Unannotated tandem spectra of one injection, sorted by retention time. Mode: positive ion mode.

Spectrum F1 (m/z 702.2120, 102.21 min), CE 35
{"productMz": [684.622,683.482,657.497,655.700,644.622,643.635,642.521,641.509,639.472,627.307,623.314,614.751,613.413,601.572,599.489,597.592,587.398,584.530,562.709,553.239,545.389,538.943,531.418,515.401,503.367,501.023,487.521,458.548],
 "y": [527,999,319,98,261,497,195,504,117,117,99,103,368,86,182,95,175,89,84,97,91,106,89,102,101,107,101,130]}

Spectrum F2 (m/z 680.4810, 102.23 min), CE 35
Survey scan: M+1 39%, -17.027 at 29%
{"productMz": [663.416,662.431,651.352,648.988,634.694,633.618,624.400,620.435,608.416,606.184,603.485,602.567,592.362,590.942,575.520,518.268,507.447,506.322,420.703,406.356,394.210,363.334,353.256,333.345,322.654,308.939,253.080,245.255],
 "y": [38,999,31,57,42,26,56,79,56,208,26,29,30,26,31,26,27,34,30,30,28,25,33,37,32,35,48,34]}

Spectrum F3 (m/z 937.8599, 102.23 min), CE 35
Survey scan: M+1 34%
{"productMz": [919.736,894.119,883.093,879.257,876.678,845.948,766.025,685.388,641.486,594.820,551.321,479.417,465.485,448.918,435.303,434.399,430.740,429.334,417.232,410.444,288.959],
 "y": [537,273,163,172,249,153,170,198,183,115,326,220,642,556,150,229,387,88,999,257,115]}

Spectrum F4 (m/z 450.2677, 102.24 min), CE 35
{"productMz": [434.182,433.205,432.439,431.472,422.401,420.230,418.940,417.874,414.339,405.261,404.364,403.256,400.185,391.468,390.354,389.202,388.355,362.142,356.976,353.271,350.156,348.251,345.332,337.311,302.005,296.177,259.155,239.964],
 "y": [228,252,919,402,99,134,127,210,264,147,170,124,104,999,376,193,135,269,124,125,126,147,225,190,119,131,110,100]}

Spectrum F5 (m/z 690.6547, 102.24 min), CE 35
{"productMz": [673.520,672.540,663.868,655.389,654.299,644.596,633.500,632.549,631.868,631.045,630.321,628.412,603.527,602.381,586.213,560.435,518.629,500.096,490.470,489.498,466.472,444.391,433.310,411.917,377.361,330.017,315.270,274.994],
 "y": [569,999,103,175,137,154,444,478,235,98,819,171,152,465,141,175,122,101,104,123,151,139,151,118,143,91,107,95]}

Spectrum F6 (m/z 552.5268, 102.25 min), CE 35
{"productMz": [535.349,534.289,521.698,507.332,506.159,502.883,496.324,495.368,494.416,493.438,492.424,491.595,488.859,465.338,464.450,438.107,433.698,422.321,420.158,408.109,377.137,366.283,364.354,362.173,345.161,338.214,321.215,215.000],
 "y": [270,999,167,192,95,140,336,106,195,86,270,104,96,90,270,147,102,118,123,128,88,95,101,122,103,109,117,90]}

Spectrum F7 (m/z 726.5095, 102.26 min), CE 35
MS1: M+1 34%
{"productMz": [709.539,708.653,707.770,695.405,690.320,683.568,681.413,677.025,676.194,666.386,663.742,648.519,647.507,638.380,635.507,629.581,621.196,610.286,606.346,594.696,593.143,592.216,589.767,543.452,527.497,479.397,406.397,267.134],
 "y": [465,833,999,726,717,265,287,608,497,630,264,212,655,220,212,231,378,202,388,284,232,339,199,226,237,200,370,217]}

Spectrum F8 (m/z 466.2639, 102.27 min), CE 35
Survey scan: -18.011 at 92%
{"productMz": [449.252,448.251,435.311,430.260,421.174,415.298,408.439,407.721,406.474,405.825,392.322,381.160,378.242,376.703,366.395,364.981,363.291,351.100,348.410,335.351,322.161,320.323,317.283,307.930,294.224,255.071,248.182,171.018],
 "y": [116,999,50,199,42,62,175,167,198,132,72,120,69,70,63,67,63,46,131,85,85,48,40,42,64,40,131,48]}

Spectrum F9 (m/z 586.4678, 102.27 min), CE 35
{"productMz": [569.263,568.253,555.197,550.860,543.512,542.516,533.265,530.262,528.723,527.650,526.256,525.448,519.247,507.174,498.317,487.544,482.512,469.242,455.278,446.833,393.184,369.250,291.207,264.283,233.146,215.193,197.039,175.140],
 "y": [547,999,198,771,481,223,269,202,237,148,321,148,492,202,366,165,176,266,177,175,146,135,169,181,152,281,138,230]}

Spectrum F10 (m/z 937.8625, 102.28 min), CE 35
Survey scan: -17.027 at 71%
{"productMz": [920.573,919.883,893.715,879.783,877.628,876.085,865.665,840.707,834.633,805.353,792.112,734.711,733.620,711.430,709.427,685.783,628.544,599.318,592.204,521.498,513.415,472.385,435.087,431.122,427.213,417.172,374.905],
 "y": [167,191,93,67,475,92,107,79,60,120,74,198,85,134,81,234,94,121,139,186,114,240,61,118,112,999,127]}

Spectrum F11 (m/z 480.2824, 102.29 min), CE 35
{"productMz": [463.428,462.286,448.931,445.084,434.376,423.414,422.290,421.506,420.380,419.292,407.893,406.268,397.103,394.828,380.182,375.273,364.296,362.257,352.706,350.318,336.094,335.325,321.176,310.202,294.021,288.958,243.045,213.205],
 "y": [119,999,58,114,122,87,351,68,205,232,52,109,53,82,57,56,64,64,58,89,61,75,64,75,87,60,59,56]}

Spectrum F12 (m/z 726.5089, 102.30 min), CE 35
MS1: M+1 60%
{"productMz": [709.497,708.513,695.456,694.784,691.140,682.591,681.198,680.299,675.325,667.727,666.400,659.949,659.155,652.416,647.575,639.715,625.049,597.535,591.993,571.449,496.130,475.155,474.255,429.147,380.229,353.063,295.344,285.232],
 "y": [277,999,531,145,323,186,447,156,155,214,224,127,255,212,173,340,131,156,129,118,216,121,134,118,225,140,129,139]}

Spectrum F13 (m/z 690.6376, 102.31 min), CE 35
{"productMz": [673.551,672.549,660.576,655.534,654.635,646.475,633.376,632.597,630.420,629.072,628.439,621.605,616.315,603.530,602.432,572.877,570.547,558.618,545.582,544.402,528.927,504.080,502.546,500.294,495.392,489.576,335.180,295.149],
 "y": [291,999,134,125,115,167,98,195,632,218,354,113,283,194,424,103,240,148,274,156,242,127,100,146,148,107,156,126]}

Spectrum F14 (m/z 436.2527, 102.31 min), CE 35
{"productMz": [419.343,418.462,417.282,408.419,403.869,394.375,393.405,389.072,379.183,377.333,375.183,374.205,373.403,365.352,363.326,348.186,347.354,337.359,332.256,318.255,293.200,278.234,249.125,225.167,183.077,165.098,150.913,134.962],
 "y": [160,999,717,98,67,161,102,60,63,760,64,56,94,268,75,74,360,83,74,64,96,56,71,130,49,52,49,53]}

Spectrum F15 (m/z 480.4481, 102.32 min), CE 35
{"productMz": [463.427,462.382,448.755,445.254,444.330,434.422,424.319,422.351,421.420,420.413,418.446,417.421,407.358,395.405,393.303,392.389,380.269,350.336,348.302,338.346,336.212,324.717,322.385,307.219,276.018,247.060,229.078,221.190],
 "y": [446,999,82,207,147,90,125,488,299,222,249,101,171,149,223,123,158,147,133,91,90,87,129,111,87,105,86,80]}

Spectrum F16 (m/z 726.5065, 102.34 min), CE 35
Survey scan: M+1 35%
{"productMz": [709.625,708.700,707.819,697.989,695.348,691.542,676.212,673.368,666.514,659.273,652.534,647.458,644.806,639.740,622.496,597.613,596.416,584.333,566.422,524.283,460.414,453.523,451.481,428.353,415.655,388.723,349.168,310.209],
 "y": [466,880,489,328,999,264,221,217,588,247,261,450,302,500,390,373,347,277,226,257,269,278,343,233,222,242,221,337]}

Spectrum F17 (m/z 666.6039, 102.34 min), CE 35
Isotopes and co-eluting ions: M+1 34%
{"productMz": [649.526,648.708,625.435,623.562,621.538,609.366,607.380,593.291,579.265,533.522,523.374,521.606,519.467,509.349,495.396,459.220,453.219,451.139,447.284,435.313,433.255,421.343,391.359,381.340,367.335,363.387,319.266,311.344],
 "y": [999,144,485,163,107,125,316,249,317,127,107,122,111,158,102,99,120,151,128,210,147,287,138,103,112,116,134,278]}

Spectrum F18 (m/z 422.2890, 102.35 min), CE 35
{"productMz": [405.186,404.200,403.318,393.339,377.965,377.328,376.197,375.439,366.840,364.081,363.036,360.407,351.370,347.356,334.352,321.191,320.237,317.313,314.368,303.789,298.208,289.003,256.126,239.084,229.179,197.186,192.014,132.987],
 "y": [143,999,418,60,210,145,75,85,129,220,224,219,86,49,65,349,107,86,86,115,70,65,475,224,65,230,118,161]}

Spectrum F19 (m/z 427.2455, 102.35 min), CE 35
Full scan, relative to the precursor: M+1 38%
{"productMz": [409.386,408.434,369.267,367.320,339.236,315.052,301.190,296.969,188.961,185.033,170.844],
 "y": [85,131,36,21,41,183,999,32,112,59,40]}

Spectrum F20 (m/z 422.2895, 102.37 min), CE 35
{"productMz": [404.382,394.704,385.899,379.416,376.807,375.351,367.198,365.095,364.298,363.354,360.168,357.288,350.370,334.339,333.254,321.136,320.349,317.938,316.333,310.267,274.886,240.128,198.146,192.149,175.110,172.213,169.175,145.122],
 "y": [999,99,144,125,70,30,44,125,256,139,71,30,36,114,35,33,44,57,68,152,41,40,62,38,33,47,73,99]}

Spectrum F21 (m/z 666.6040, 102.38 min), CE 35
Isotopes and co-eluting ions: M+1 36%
{"productMz": [650.566,649.642,648.979,625.312,621.438,607.458,593.268,581.437,579.473,575.532,551.392,549.669,535.450,477.346,475.455,435.204,423.302,421.217,407.149,399.360,391.398,379.367,363.409,337.269,311.369,309.130,281.000,251.250],
 "y": [198,866,286,572,217,999,352,190,363,187,225,165,284,140,155,506,171,260,395,147,145,121,149,194,169,140,123,186]}

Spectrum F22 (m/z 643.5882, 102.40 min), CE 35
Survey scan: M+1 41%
{"productMz": [626.185,625.459,607.681,600.837,599.672,597.467,587.191,585.622,583.542,581.390,569.241,555.541,554.855,543.364,513.431,511.367,497.400,473.177,467.308,455.139,437.197,425.374,399.314,381.325,341.249,291.316,283.150,280.979],
 "y": [159,999,122,214,200,111,92,445,359,121,107,321,100,110,93,115,130,201,110,134,97,99,102,148,137,113,94,143]}

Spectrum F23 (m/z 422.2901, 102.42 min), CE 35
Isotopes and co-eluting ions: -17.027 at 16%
{"productMz": [404.765,404.140,402.983,393.719,391.396,381.339,378.210,365.378,364.213,363.363,353.314,348.056,335.354,334.094,333.393,321.962,305.147,291.019,281.796,279.129,261.252,244.778,237.988,236.072,158.126,132.993],
 "y": [35,999,37,41,186,121,50,50,243,99,93,80,63,59,154,71,152,103,58,128,69,63,77,144,63,109]}

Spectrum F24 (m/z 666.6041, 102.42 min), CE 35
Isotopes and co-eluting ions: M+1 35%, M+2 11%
{"productMz": [649.652,648.706,643.026,642.204,625.417,609.353,607.512,594.797,593.350,589.699,579.429,545.510,537.232,535.433,493.485,479.180,453.182,451.306,435.387,421.283,409.322,407.276,395.398,391.214,377.236,335.309,314.157,255.241],
 "y": [999,315,225,191,238,154,631,160,889,245,200,151,150,235,220,164,158,287,176,232,210,314,222,162,152,163,141,217]}

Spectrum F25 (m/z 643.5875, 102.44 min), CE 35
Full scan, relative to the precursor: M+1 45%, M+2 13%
{"productMz": [625.613,599.277,595.647,587.613,585.638,583.500,581.604,569.375,555.514,553.639,541.475,539.659,512.996,495.288,471.324,463.411,431.199,425.393,413.951,409.304,402.998,399.337,335.392,324.955,267.123,251.008,249.121,226.847],
 "y": [999,138,105,95,482,206,161,172,317,94,91,107,170,118,94,130,151,163,117,104,96,84,239,87,142,97,154,92]}

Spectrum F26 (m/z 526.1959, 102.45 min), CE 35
{"productMz": [509.408,508.505,507.313,495.198,493.976,490.487,489.661,481.078,477.575,468.206,467.272,466.333,465.464,452.429,447.279,438.318,423.503,422.258,399.333,393.318,351.148,327.186,325.103,292.117,279.122,263.129,256.078,177.200],
 "y": [999,526,142,223,42,51,40,39,68,42,51,66,80,85,51,43,44,52,39,46,51,144,38,46,38,51,40,38]}

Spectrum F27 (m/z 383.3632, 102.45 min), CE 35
{"productMz": [365.197,355.331,338.032,327.240,325.197,323.258,309.333,295.193,293.353,281.186,276.943,268.929,267.103,265.007,255.095,253.189,251.110,243.241,240.062,239.113,236.923,227.111,223.191,214.158,201.178,196.856,181.018,168.966],
 "y": [455,47,43,999,213,119,63,164,68,57,33,52,44,57,38,43,207,30,34,61,38,34,37,70,53,171,29,31]}

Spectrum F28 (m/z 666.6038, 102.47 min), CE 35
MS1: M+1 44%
{"productMz": [649.710,648.682,647.837,630.636,620.189,617.377,609.424,608.392,606.589,592.507,578.653,563.916,544.680,506.459,492.429,478.270,450.215,445.376,435.993,408.259,403.441,393.891,346.398],
 "y": [25,999,446,21,26,46,22,23,42,28,45,21,21,28,27,22,29,21,24,25,29,21,20]}

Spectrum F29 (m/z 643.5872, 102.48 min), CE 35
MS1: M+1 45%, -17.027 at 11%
{"productMz": [626.472,625.584,615.514,607.384,599.527,597.998,585.477,583.414,576.236,569.229,555.523,539.383,529.136,513.227,511.108,481.385,437.250,431.162,429.269,415.297,412.910,409.388,399.194,383.243,371.798,356.303,303.244,225.229],
 "y": [122,999,84,89,120,121,675,350,109,97,310,84,143,171,115,97,127,87,147,94,77,199,132,212,98,87,137,96]}

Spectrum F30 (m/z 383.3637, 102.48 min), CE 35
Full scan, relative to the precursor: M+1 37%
{"productMz": [368.268,365.224,351.148,337.232,331.158,327.108,325.112,321.393,311.213,295.122,293.323,281.229,268.768,267.044,264.950,255.006,251.157,224.924,223.115,222.222,211.114,209.028,208.017,196.892,194.975,183.030,177.983,161.069],
 "y": [69,999,26,57,36,741,313,120,99,132,99,61,45,111,102,32,159,29,82,37,52,71,33,39,37,29,27,65]}

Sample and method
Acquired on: LTQ-FT (Thermo Fisher Scientific)
This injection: a blank or control run
Study: LC-MS analysis of parsley
